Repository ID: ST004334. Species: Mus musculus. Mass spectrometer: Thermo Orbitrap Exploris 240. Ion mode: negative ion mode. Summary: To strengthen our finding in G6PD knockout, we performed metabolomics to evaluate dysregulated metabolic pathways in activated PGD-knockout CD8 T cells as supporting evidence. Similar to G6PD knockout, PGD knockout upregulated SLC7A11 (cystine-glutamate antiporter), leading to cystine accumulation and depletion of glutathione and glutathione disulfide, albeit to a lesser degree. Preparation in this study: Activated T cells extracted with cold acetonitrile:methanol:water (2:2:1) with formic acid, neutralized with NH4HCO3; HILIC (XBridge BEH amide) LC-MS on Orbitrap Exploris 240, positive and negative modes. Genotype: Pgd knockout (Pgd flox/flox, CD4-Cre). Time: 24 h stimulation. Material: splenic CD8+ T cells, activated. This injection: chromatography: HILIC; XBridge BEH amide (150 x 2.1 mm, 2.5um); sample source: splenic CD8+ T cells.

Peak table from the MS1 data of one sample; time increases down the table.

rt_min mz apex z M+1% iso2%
1.95 485.305 1.5e5 - - -
1.95 282.058 7.1e4 - - -
1.95 278.635 5.4e4 - - -
1.95 162.982 4.8e4 - - -
1.95 283.137 3.6e4 - - -
1.97 283.111 2.2e5 1 14 -
1.97 270.026 1.2e5 - - -
1.97 181.054 1.0e5 - - -
1.97 230.013 8.8e4 - - -
1.97 150.902 4.5e4 - - -
1.97 397.205 4.4e4 - - -
1.97 406.277 4.1e4 - - -
1.97 187.002 4.0e4 - - -
1.99 180.879 2.7e5 - - -
1.99 212.002 2.6e5 1 6 -
1.99 162.903 2.0e5 - - -
1.99 399.220 9.3e4 1 22 -
1.99 267.109 9.1e4 - - -
1.99 211.134 4.8e4 - - -
2.01 297.244 4.2e5 1 16 -
2.01 277.018 3.4e5 1 12 -
2.01 179.919 2.1e5 - - -
2.01 223.134 1.2e5 - - -
2.01 209.082 6.9e4 - - -
2.01 283.228 4.9e4 - - -
2.01 179.071 3.8e4 - - -
2.03 215.838 5.3e5 - - -
2.03 242.013 4.9e5 1 8 -
2.03 269.213 3.3e5 1 13 -
2.03 239.997 2.4e5 - - -
2.03 287.106 5.4e4 - - -
2.05 129.056 5.1e5 1 5 -
2.05 253.145 2.6e5 1 8 -
2.05 116.907 8.7e4 - - -
2.05 118.904 8.3e4 - - -
2.05 156.067 6.5e4 - - -
2.05 388.252 5.4e4 - - -
2.08 130.931 5.6e5 - - -
2.08 282.021 1.8e5 - - -
2.08 247.810 7.8e4 - - -
2.08 240.139 7.5e4 - - -
2.08 279.614 7.0e4 - - -
2.08 211.053 5.8e4 - - -
2.08 348.256 4.3e4 - - -
2.10 239.130 5.6e5 - - -
2.10 280.622 4.4e5 - - -
2.10 239.149 3.4e5 2 24 -
2.10 217.836 2.7e5 - - -
2.10 393.040 1.1e5 - - -
2.10 413.200 9.0e4 - - -
2.10 320.227 7.5e4 - - -
2.10 290.083 7.0e4 - - -
2.10 232.141 6.4e4 - - -
2.10 195.139 6.1e4 - - -
2.10 247.028 4.9e4 - - -
2.10 415.215 3.8e4 - - -
2.12 225.133 5.6e5 2 22 -
2.12 451.273 9.8e4 - - -
2.12 409.404 5.4e4 - - -
2.12 203.120 5.4e4 - - -
2.12 157.872 4.5e4 - - -
2.12 395.389 4.4e4 - - -
2.15 299.260 6.2e5 1 17 -
2.15 407.632 2.9e5 2 47 -
2.15 248.080 2.7e5 - - -
2.15 367.064 1.2e5 - - -
2.15 381.373 7.3e4 - - -
2.17 116.929 5.7e5 - - -
2.17 483.169 4.6e5 1 30 -
2.17 125.900 4.3e5 - - -
2.17 285.244 1.3e5 - - -
2.17 419.256 1.1e5 - - -
2.17 367.357 1.0e5 - - -
2.17 353.341 8.7e4 - - -
2.17 313.239 7.4e4 - - -
2.17 463.225 4.7e4 - - -
2.17 199.007 4.6e4 - - -
2.17 241.072 4.0e4 - - -
2.19 82.954 5.5e5 - - -
2.19 365.341 2.9e5 1 27 -
2.19 339.325 2.8e5 1 21 -
2.19 325.312 2.1e5 - - -
2.19 84.951 1.8e5 - - -
2.19 387.326 1.5e5 - - -
2.19 391.225 8.2e4 - - -
2.19 137.024 7.5e4 - - -
2.19 566.138 7.3e4 - - -
2.19 359.013 3.9e4 - - -
2.21 232.024 2.9e5 - - -
2.21 357.278 2.7e5 - - -
2.21 368.262 2.3e5 - - -
2.21 337.312 1.9e5 - - -
2.21 256.029 1.6e5 - - -
2.21 257.212 1.2e5 - - -
2.21 227.997 1.1e5 - - -
2.21 355.263 1.1e5 - - -
2.21 100.934 6.5e4 - - -
2.22 333.280 6.4e5 1 23 -
2.22 347.258 4.4e5 - - -
2.22 668.282 3.5e5 1 26 -
2.22 189.104 2.8e5 2 19 -
2.22 433.273 2.4e5 - - -
2.22 72.701 2.3e5 - - -
2.22 243.197 2.0e5 - - -
2.22 379.215 1.6e5 - - -
2.22 251.129 1.3e5 - - -
2.22 313.286 1.1e5 - - -
2.22 335.296 1.1e5 - - -
2.22 285.255 1.1e5 - - -
2.24 747.519 8.2e5 1 44 23
2.24 295.264 8.1e5 1 20 -
2.24 335.153 5.3e5 - - -
2.24 717.299 4.5e5 - - -
2.24 188.096 4.3e5 - - -
2.24 405.242 3.3e5 - - -
2.24 339.926 3.2e5 - - -
2.24 118.005 2.8e5 - - -
2.24 388.154 2.7e5 - - -
2.24 377.199 2.2e5 - - -
2.24 670.298 1.4e5 - - -
2.24 235.954 1.2e5 - - -
2.24 127.897 1.2e5 - - -
2.24 209.118 8.3e4 - - -
2.26 328.232 8.3e5 - - -
2.26 686.196 5.8e5 1 41 -
2.26 623.201 5.8e5 1 45 -
2.26 372.196 2.9e5 - - -
2.26 343.284 2.4e5 - - -
2.26 293.249 2.3e5 - - -
2.26 70.816 2.3e5 - - -
2.26 71.067 2.1e5 - - -
2.26 489.325 2.1e5 - - -
2.26 377.235 1.6e5 - - -
2.26 70.313 1.5e5 - - -
2.26 357.936 1.1e5 - - -
2.26 345.280 1.1e5 - - -
2.26 421.298 1.0e5 - - -
2.26 326.772 9.4e4 - - -
2.27 124.984 5.1e5 - - -
2.27 563.505 3.9e5 - - -
2.27 553.520 3.5e5 - - -
2.27 299.259 3.0e5 - - -
2.27 300.200 2.8e5 - - -
2.27 353.037 2.2e5 - - -
2.27 224.871 1.8e5 - - -
2.27 304.770 1.7e5 - - -
2.27 183.037 9.3e4 - - -
2.27 325.275 7.6e4 - - -
2.27 151.040 5.5e4 - - -
2.29 182.046 7.8e5 - - -
2.29 245.895 6.0e5 - - -
2.29 703.299 5.6e5 1 32 -
2.29 525.489 5.4e5 - - -
2.29 735.269 4.5e5 1 39 -
2.29 249.186 4.4e5 - - -
2.29 535.473 4.0e5 - - -
2.29 461.293 3.4e5 - - -
2.29 315.254 3.3e5 - - -
2.29 249.893 3.0e5 - - -
2.29 258.240 2.8e5 - - -
2.29 317.251 2.7e5 - - -
2.29 896.544 2.3e5 - - -
2.29 251.891 1.8e5 - - -
2.29 689.267 1.7e5 - - -
2.29 150.921 1.6e5 - - -
2.29 717.279 1.5e5 - - -
2.29 224.804 1.4e5 - - -
2.29 244.807 1.4e5 - - -
2.29 162.940 1.4e5 - - -
2.29 705.090 1.3e5 - - -
2.29 721.290 1.3e5 - - -
2.29 188.904 1.2e5 - - -
2.29 693.259 1.2e5 - - -
2.29 203.086 1.1e5 - - -
2.29 914.535 1.1e5 - - -
2.29 165.021 8.4e4 - - -
2.31 256.243 6.9e5 - - -
2.31 894.206 6.4e5 1 87 46
2.31 700.325 6.2e5 1 42 -
2.31 672.293 6.1e5 1 41 -
2.31 753.280 5.9e5 1 23 -
2.31 161.914 5.4e5 - - -
2.31 409.089 4.3e5 - - -
2.31 675.268 3.9e5 1 36 -
2.31 497.457 3.8e5 - - -
2.31 344.164 3.7e5 - - -
2.31 286.184 3.5e5 - - -
2.31 718.316 3.3e5 1 40 -
2.31 868.513 3.1e5 - - -
2.31 750.305 2.6e5 - - -
2.31 969.226 2.5e5 1 54 -
2.31 968.225 2.3e5 - - -
2.31 239.201 2.3e5 - - -
2.31 434.308 2.2e5 - - -
2.31 375.256 2.2e5 - - -
2.31 725.248 2.1e5 - - -
2.31 737.285 2.1e5 - - -
2.31 732.295 2.0e5 - - -
2.31 251.202 2.0e5 - - -
2.31 698.287 1.9e5 - - -
2.31 564.344 1.9e5 - - -
2.31 222.874 1.9e5 - - -
2.31 341.268 1.8e5 - - -
2.31 341.002 1.7e5 - - -
2.31 301.238 1.5e5 - - -
2.31 338.929 1.4e5 - - -
2.31 239.837 1.4e5 - - -
2.31 339.214 1.3e5 - - -
2.31 735.289 1.3e5 - - -
2.31 306.769 1.2e5 - - -
2.31 171.103 1.2e5 - - -
2.31 231.943 1.2e5 - - -
2.31 654.284 1.1e5 - - -
2.31 344.279 1.1e5 - - -
2.31 253.889 1.0e5 - - -
2.31 175.089 9.9e4 - - -
2.31 110.976 9.3e4 - - -
2.31 130.944 6.6e4 - - -
2.32 227.694 8.3e5 - - -
2.32 248.894 7.1e5 - - -
2.32 156.963 7.0e5 - - -
2.32 351.031 5.9e5 - - -
2.32 690.284 5.3e5 1 37 -
2.32 483.441 4.8e5 - - -
2.32 343.226 4.7e5 1 18 -
2.32 387.096 3.2e5 - - -
2.32 510.130 2.9e5 - - -
2.32 277.181 2.7e5 - - -
2.32 282.280 1.6e5 - - -
2.32 159.887 1.4e5 - - -
2.32 346.162 1.4e5 - - -
2.32 767.259 1.3e5 - - -
2.32 550.334 1.2e5 - - -
2.32 500.336 1.2e5 - - -
2.32 249.149 1.1e5 - - -
2.32 722.274 1.0e5 - - -
2.32 719.294 9.2e4 - - -
2.32 158.959 6.4e4 - - -
2.34 695.313 3.8e5 1 36 -
2.34 407.294 3.4e5 3 89 -
2.34 186.906 2.3e5 - - -
2.34 697.292 2.1e5 - - -
2.34 734.311 2.0e5 - - -
2.34 319.076 1.2e5 - - -
2.34 195.139 9.8e4 - - -
2.34 541.081 7.6e4 - - -
2.34 166.016 6.7e4 - - -
2.34 209.949 6.5e4 - - -
2.34 162.914 6.4e4 - - -
2.35 148.906 6.1e5 - - -
2.35 319.228 4.7e5 1 25 -
2.35 225.186 4.7e5 - - -
2.35 277.018 4.4e5 - - -
2.35 356.170 4.0e5 - - -
2.35 258.153 1.8e5 - - -
2.35 345.242 1.7e5 - - -
2.35 408.133 1.6e5 - - -
2.35 216.830 1.4e5 - - -
2.35 408.297 1.3e5 - - -
2.35 324.291 9.2e4 - - -
2.35 211.170 9.1e4 - - -
2.35 115.921 7.2e4 - - -
2.35 458.400 7.0e4 - - -
2.37 255.630 2.7e5 - - -
2.37 501.216 1.5e5 - - -
2.37 445.368 1.3e5 - - -
2.37 283.228 1.1e5 - - -
2.39 244.137 8.6e5 - - -
2.39 524.111 6.4e5 1 35 24
2.39 289.217 6.3e5 1 23 -
2.39 398.362 4.3e5 1 28 -
2.39 326.270 4.3e5 - - -
2.39 354.299 3.1e5 1 25 -
2.39 407.246 2.9e5 - - -
2.39 443.246 2.6e5 - - -
2.39 359.221 2.3e5 - - -
2.39 194.082 2.2e5 - - -
2.39 261.149 1.9e5 - - -
2.39 197.155 1.4e5 - - -
2.39 423.204 1.3e5 - - -
2.39 282.244 1.3e5 - - -
2.39 340.284 1.3e5 - - -
2.39 433.367 8.5e4 - - -
2.39 246.805 8.5e4 - - -
2.39 294.243 6.9e4 - - -
2.40 359.544 6.0e5 2 39 -
2.40 450.091 5.0e5 1 24 -
2.40 461.399 4.8e5 1 36 -
2.40 214.833 4.1e5 - - -
2.40 230.155 2.6e5 - - -
2.40 384.346 2.5e5 - - -
2.40 467.213 2.3e5 - - -
2.40 600.109 2.2e5 - - -
2.40 88.004 2.0e5 - - -
2.40 206.168 1.8e5 - - -
2.40 150.009 1.7e5 - - -
2.40 489.430 1.7e5 - - -
2.40 395.209 1.5e5 - - -
2.40 240.197 1.5e5 - - -
2.40 352.182 1.4e5 - - -
2.40 250.145 1.3e5 - - -
2.40 674.129 1.1e5 - - -
2.40 254.212 9.9e4 - - -
2.40 300.254 9.7e4 - - -
2.40 307.191 9.1e4 - - -
2.40 289.101 8.8e4 - - -
2.40 151.006 8.8e4 - - -
2.40 291.196 8.2e4 - - -
2.40 824.145 7.9e4 - - -
2.40 247.810 7.4e4 - - -
2.40 298.239 6.8e4 - - -
2.42 373.043 6.4e5 1 28 16
2.42 438.025 5.9e5 1 21 -
2.42 343.168 5.3e5 1 31 -
2.42 370.331 5.2e5 1 20 -
2.42 447.063 5.1e5 1 32 21
2.42 212.835 4.8e5 - - -
2.42 402.019 3.6e5 - - -
2.42 247.170 3.5e5 - - -
2.42 250.892 3.0e5 - - -
2.42 521.082 2.9e5 1 37 -
2.42 296.296 2.8e5 - - -
2.42 676.108 2.4e5 1 66 -
2.42 433.065 2.2e5 - - -
2.42 219.175 1.9e5 - - -
2.42 263.165 1.7e5 - - -
2.42 328.162 1.7e5 - - -
2.42 361.236 1.6e5 - - -
2.42 434.005 1.5e5 - - -
2.42 223.798 1.4e5 - - -
2.42 321.243 1.4e5 - - -
2.42 293.212 1.2e5 - - -
2.42 750.126 1.2e5 1 41 -
2.42 189.128 1.1e5 - - -
2.42 155.874 1.0e5 - - -
2.42 152.919 9.6e4 - - -
2.42 215.015 9.4e4 - - -
2.42 363.252 7.5e4 - - -
2.42 359.013 7.0e4 - - -
2.42 370.126 5.9e4 - - -
2.43 444.190 7.4e5 1 18 -
2.43 221.154 7.3e5 1 17 -
2.43 363.183 4.1e5 - - -
2.43 329.170 3.7e5 2 38 -
2.43 298.046 3.2e5 - - -
2.43 397.152 3.0e5 - - -
2.43 474.096 2.7e5 - - -
2.43 299.044 2.7e5 - - -
2.43 205.146 2.4e5 - - -
2.43 407.227 2.3e5 - - -
2.43 242.176 2.2e5 - - -
2.43 526.090 2.2e5 - - -
2.43 295.122 2.2e5 - - -
2.43 376.072 1.9e5 - - -
2.43 396.346 1.8e5 - - -
2.43 176.522 1.6e5 - - -
2.43 92.021 1.6e5 - - -
2.43 441.215 1.5e5 - - -
2.43 230.122 1.5e5 - - -
2.43 241.039 1.4e5 - - -
2.43 445.084 1.2e5 - - -
2.43 164.084 1.2e5 - - -
2.43 335.107 1.2e5 - - -
2.43 375.029 1.2e5 - - -
2.43 317.072 1.1e5 - - -
2.43 453.999 1.0e5 - - -
2.43 266.078 1.0e5 - - -
2.43 441.161 9.8e4 - - -
2.43 225.796 9.8e4 - - -
2.43 93.019 8.8e4 - - -
2.43 386.326 7.9e4 - - -
2.43 312.731 6.2e4 - - -
2.43 88.263 6.2e4 - - -
2.43 226.870 5.8e4 - - -
2.43 523.003 5.7e4 - - -
2.45 298.166 7.5e5 - - -
2.45 251.165 6.6e5 1 18 -
2.45 555.339 5.8e5 1 38 -
2.45 235.134 4.8e5 1 12 -
2.45 730.186 4.2e5 - - -
2.45 340.160 4.2e5 - - -
2.45 178.047 4.1e5 - - -
2.45 73.029 4.1e5 - - -
2.45 335.223 3.6e5 1 23 -
2.45 328.285 3.6e5 - - -
2.45 667.190 3.3e5 1 42 -
2.45 602.089 3.0e5 1 42 -
2.45 297.170 2.6e5 - - -
2.45 357.099 2.2e5 - - -
2.45 323.171 1.9e5 - - -
2.45 533.406 1.9e5 - - -
2.45 416.020 1.7e5 - - -
2.45 452.071 1.7e5 - - -
2.45 114.020 1.7e5 - - -
2.45 255.197 1.7e5 - - -
2.45 221.874 1.5e5 - - -
2.45 342.299 1.4e5 - - -
2.45 268.264 1.4e5 - - -
2.45 219.139 1.3e5 - - -
2.45 234.150 1.2e5 - - -
